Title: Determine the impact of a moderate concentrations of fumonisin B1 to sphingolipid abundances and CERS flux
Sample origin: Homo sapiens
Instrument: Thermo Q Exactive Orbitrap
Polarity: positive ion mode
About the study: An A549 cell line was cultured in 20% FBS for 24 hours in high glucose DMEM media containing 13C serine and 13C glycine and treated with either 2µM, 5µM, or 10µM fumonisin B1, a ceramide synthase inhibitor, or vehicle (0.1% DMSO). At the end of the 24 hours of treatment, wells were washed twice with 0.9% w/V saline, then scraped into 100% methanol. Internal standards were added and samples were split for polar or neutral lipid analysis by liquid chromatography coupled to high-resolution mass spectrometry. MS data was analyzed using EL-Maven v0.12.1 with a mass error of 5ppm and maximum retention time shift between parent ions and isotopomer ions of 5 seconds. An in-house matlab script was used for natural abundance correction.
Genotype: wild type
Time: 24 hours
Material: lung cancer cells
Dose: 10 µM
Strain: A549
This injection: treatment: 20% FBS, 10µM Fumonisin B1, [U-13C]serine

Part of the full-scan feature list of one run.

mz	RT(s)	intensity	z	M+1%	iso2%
896.713	842	2.0e6	1	63	17
920.714	846	2.6e6	1	56	16
536.578	861	2.9e6	1	40	6
652.652	866	4.8e6	1	39	9
843.733	866	1.7e6	1	65	-
634.642	867	6.8e6	1	43	8
674.634	867	3.7e6	1	39	9
1390.978	867	2.4e6	1	82	39
632.635	867	2.2e6	-	-	-
845.740	867	2.2e6	1	46	15
633.639	867	1.8e6	-	-	-
980.280	868	3.3e6	1	88	79
846.696	870	2.4e6	1	52	14
565.604	875	5.0e6	1	39	8
872.712	879	6.0e6	1	56	15
1416.994	879	2.8e6	1	86	39
647.460	883	3.3e6	1	44	10
898.728	884	5.1e6	1	56	17
824.772	891	2.4e6	1	57	-
1443.010	894	1.9e6	1	85	40
922.728	894	1.8e6	-	-	-
1424.968	911	2.4e6	1	45	-
1055.300	911	2.1e6	1	87	54
1054.299	911	2.0e6	-	-	-
1419.009	912	6.1e6	1	84	39
1423.964	912	2.7e6	-	-	-
1445.025	927	6.7e6	1	85	39
1449.980	927	3.0e6	1	85	42
874.727	931	2.5e6	1	57	17
901.746	943	2.2e6	-	-	-
1471.040	944	2.3e6	1	93	43
900.743	944	3.7e6	-	-	-
1421.025	954	2.3e6	1	86	43
1451.996	968	2.4e6	1	88	-
1447.041	969	5.2e6	1	89	40
1473.057	986	2.5e6	1	91	42
1423.041	1007	2.3e6	1	82	38
736.648	1051	2.3e6	-	-	-
731.693	1051	1.1e7	1	47	11
